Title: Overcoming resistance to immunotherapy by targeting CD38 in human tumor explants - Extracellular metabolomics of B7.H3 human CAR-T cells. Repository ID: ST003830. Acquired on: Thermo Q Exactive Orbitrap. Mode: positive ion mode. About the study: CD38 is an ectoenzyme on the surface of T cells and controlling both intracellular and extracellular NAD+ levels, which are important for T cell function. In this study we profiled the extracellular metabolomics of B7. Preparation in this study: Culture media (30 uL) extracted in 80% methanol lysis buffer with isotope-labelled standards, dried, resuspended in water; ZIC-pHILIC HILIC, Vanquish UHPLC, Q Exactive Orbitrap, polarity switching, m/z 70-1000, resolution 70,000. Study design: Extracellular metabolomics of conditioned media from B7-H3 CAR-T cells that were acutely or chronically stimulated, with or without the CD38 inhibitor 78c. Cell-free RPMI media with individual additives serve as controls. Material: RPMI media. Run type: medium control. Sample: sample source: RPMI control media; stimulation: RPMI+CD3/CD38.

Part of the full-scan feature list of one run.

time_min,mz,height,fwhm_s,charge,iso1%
9.08,184.108,1.1e6,13,-,-
9.08,186.076,7.7e5,21,-,-
9.08,194.118,6.8e5,16,-,-
9.08,188.092,5.8e5,19,-,-
9.08,189.037,4.7e5,6,-,-
9.08,393.060,4.0e5,7,-,-
9.08,200.092,3.6e5,9,-,-
9.08,282.118,3.0e5,5,-,-
9.08,234.097,3.0e5,8,-,-
9.08,294.155,2.7e5,7,-,-
9.10,145.049,1.8e6,17,-,-
9.10,188.067,1.1e6,8,-,-
9.10,225.087,7.2e5,10,-,-
9.10,181.090,6.2e5,18,-,-
9.10,199.101,5.1e5,15,-,-
9.10,265.057,4.7e5,9,-,-
9.10,219.027,4.5e5,9,-,-
9.10,198.076,3.7e5,9,-,-
9.12,244.079,1.7e6,9,-,-
9.12,85.028,1.5e6,30,-,-
9.12,383.116,7.5e5,8,-,-
9.12,284.080,6.9e5,9,-,-
9.12,221.063,6.7e5,7,-,-
9.12,250.051,5.2e5,13,-,-
9.12,208.082,5.1e5,6,-,-
9.12,258.061,5.0e5,7,-,-
9.12,247.129,4.0e5,7,-,-
9.12,263.074,3.1e5,13,-,-
9.14,234.077,3.0e6,9,-,-
9.14,302.071,2.9e6,13,-,-
9.14,319.039,2.7e6,14,-,-
9.14,406.080,1.6e6,16,-,-
9.14,306.030,1.5e6,8,-,-
9.14,165.051,1.4e6,14,-,-
9.14,758.218,1.2e6,13,-,-
9.14,368.136,8.3e5,16,-,-
9.14,469.079,7.1e5,15,-,-
9.14,482.135,7.0e5,9,-,-
9.14,419.080,6.8e5,10,-,-
9.14,166.071,6.7e5,8,-,-
9.14,133.105,6.5e5,16,-,-
9.14,571.166,6.5e5,8,-,-
9.14,281.030,6.2e5,8,-,-
9.14,675.138,5.7e5,8,-,-
9.14,499.090,5.2e5,6,-,-
9.14,277.103,5.2e5,5,-,-
9.14,124.024,5.1e5,9,-,-
9.14,555.222,4.9e5,9,-,-
9.14,155.045,4.0e5,7,-,-
9.14,335.013,4.0e5,9,-,-
9.14,301.150,3.9e5,9,-,-
9.14,421.077,3.7e5,9,-,-
9.14,315.088,3.6e5,13,-,-
9.14,112.112,3.1e5,16,-,-
9.14,250.092,2.8e5,7,-,-
9.15,759.215,2.9e6,11,1,29
9.15,323.095,2.3e6,8,-,-
9.15,495.076,1.5e6,9,-,-
9.15,579.152,1.3e6,14,1,37
9.15,494.079,9.3e5,8,-,-
9.15,242.284,8.3e5,18,-,-
9.15,367.150,7.6e5,9,-,-
9.15,323.000,7.5e5,9,-,-
9.15,143.019,6.8e5,9,-,-
9.15,578.155,6.7e5,15,-,-
9.15,238.092,6.3e5,7,-,-
9.15,389.167,6.2e5,9,-,-
9.15,404.157,5.2e5,10,-,-
9.15,487.090,5.1e5,7,-,-
9.15,228.196,4.6e5,10,-,-
9.15,268.103,4.3e5,8,-,-
9.15,70.065,4.2e5,8,-,-
9.15,449.060,3.9e5,7,-,-
9.15,215.103,3.6e5,9,-,-
9.15,385.665,2.8e5,9,-,-
9.17,184.046,8.8e5,11,-,-
9.17,301.074,7.2e5,15,-,-
9.17,345.077,4.8e5,5,-,-
9.17,683.124,4.1e5,8,-,-
9.17,194.085,3.0e5,5,-,-
9.19,189.123,8.5e5,6,-,-
9.19,286.151,6.7e5,13,-,-
9.21,249.108,2.7e6,22,-,-
9.21,515.189,1.7e6,6,-,-
9.21,128.082,5.3e5,8,-,-
9.21,320.043,2.9e5,13,-,-
9.23,191.041,2.4e6,14,-,-
9.23,302.135,2.0e6,15,-,-
9.23,147.056,1.5e6,14,-,-
9.23,160.108,1.3e6,8,-,-
9.23,147.063,8.7e5,14,-,-
9.23,356.111,8.4e5,7,-,-
9.23,349.109,7.8e5,7,-,-
9.23,315.127,7.3e5,16,-,-
9.23,187.225,4.3e5,19,-,-
9.25,130.043,3.0e6,15,-,-
9.25,147.029,2.9e6,6,-,-
9.25,130.010,2.8e6,6,-,-
9.25,357.107,2.8e6,8,-,-
9.25,147.088,1.3e6,17,-,-
9.25,130.033,1.3e6,15,-,-
9.25,337.109,3.7e5,9,-,-
9.25,324.116,3.6e5,7,-,-
9.27,147.067,2.2e6,16,-,-
9.29,331.111,9.0e5,9,-,-
9.29,152.071,8.6e5,19,-,-
9.29,337.097,7.8e5,13,-,-
9.29,75.031,4.2e5,11,-,-
9.29,481.194,4.2e5,9,-,-
9.31,170.062,2.1e6,16,-,-
9.31,210.072,1.1e6,14,-,-
9.31,85.052,6.0e5,10,-,-
9.31,112.076,5.7e5,28,-,-
9.33,315.115,2.2e6,13,-,-
9.33,140.071,1.9e6,21,-,-
9.33,461.184,1.4e6,9,1,29
9.33,157.097,1.1e6,17,-,-
9.33,111.044,6.9e5,11,-,-
9.33,230.115,5.1e5,14,-,-
9.33,85.041,3.9e5,8,-,-
9.35,107.060,4.9e5,17,-,-
9.35,296.117,3.6e5,13,-,-
9.37,110.060,1.4e6,30,-,-
9.37,293.145,1.4e6,14,-,-
9.37,130.060,1.2e6,15,-,-
9.37,317.095,1.2e6,10,-,-
9.37,259.092,9.8e5,15,-,-
9.37,173.092,9.6e5,15,-,-
9.37,112.039,9.5e5,16,-,-
9.37,80.050,6.4e5,15,-,-
9.37,153.066,6.3e5,14,-,-
9.37,103.087,3.7e5,18,-,-
9.38,85.052,6.5e5,5,-,-
9.38,82.065,5.3e5,18,-,-
9.40,193.097,5.8e5,10,-,-
9.40,127.087,5.7e5,9,-,-
9.40,112.112,3.8e5,65,-,-
9.42,295.114,2.4e6,16,-,-
9.42,290.085,1.1e6,14,-,-
9.42,358.164,9.3e5,15,-,-
9.42,277.103,8.7e5,17,-,-
9.42,269.062,8.2e5,10,-,-
9.42,261.144,8.1e5,10,-,-
9.42,301.099,8.0e5,7,-,-
9.42,178.086,6.7e5,25,-,-
9.42,149.077,5.1e5,7,-,-
9.42,143.082,4.3e5,22,-,-
9.44,88.039,2.3e6,10,-,-
9.44,74.024,1.9e6,11,-,-
9.44,150.084,3.9e5,6,-,-
9.44,169.097,3.5e5,23,-,-
9.44,323.081,2.9e5,7,-,-
9.46,134.058,1.2e6,11,-,-
9.46,157.061,1.0e6,10,-,-
9.46,147.126,8.9e5,8,-,-
9.46,130.091,7.5e5,10,-,-
9.46,70.029,3.4e5,9,-,-
9.48,287.084,8.7e5,10,-,-
9.48,196.057,7.5e5,10,-,-
9.48,176.103,7.4e5,10,-,-
9.50,177.025,1.4e6,15,-,-
9.50,133.056,1.2e6,11,-,-
9.50,134.118,5.9e5,9,-,-
9.50,167.082,5.4e5,26,-,-
9.50,232.082,5.1e5,13,-,-
9.50,171.017,5.1e5,10,-,-
9.50,264.119,4.2e5,10,-,-
9.50,263.003,4.2e5,7,-,-
9.50,211.108,3.9e5,21,-,-
9.50,219.996,3.8e5,8,-,-
9.52,445.093,8.0e5,14,-,-
9.52,298.040,4.1e5,9,-,-
9.52,172.061,2.8e5,6,-,-
9.54,219.134,6.5e5,14,-,-
9.54,72.081,6.4e5,17,-,-
9.54,189.087,4.6e5,28,-,-
9.54,173.104,2.9e5,18,-,-
9.56,233.124,3.4e5,9,-,-
9.56,154.044,2.8e5,70,-,-
9.58,263.087,2.4e6,12,-,-
9.58,876.881,1.5e6,14,2,69
9.58,249.096,1.4e6,10,-,-
9.58,288.119,5.4e5,16,-,-
9.58,181.109,5.3e5,17,-,-
9.58,172.116,4.9e5,74,-,-
9.58,292.643,2.8e5,18,-,-
9.58,87.044,2.8e5,8,-,-
9.59,868.368,1.6e6,18,2,95
9.59,210.088,1.5e6,15,1,10
9.59,88.076,1.0e6,30,-,-
9.59,228.196,9.9e5,147,-,-
9.59,149.023,9.7e5,142,-,-
9.59,191.066,8.8e5,13,-,-
9.59,228.111,6.5e5,14,-,-
9.59,855.938,4.3e5,14,-,-
9.59,307.104,4.0e5,9,-,-
9.59,123.055,3.9e5,71,-,-
9.59,279.159,3.6e5,33,-,-
9.59,100.076,3.2e5,60,-,-
9.59,245.077,2.9e5,12,-,-
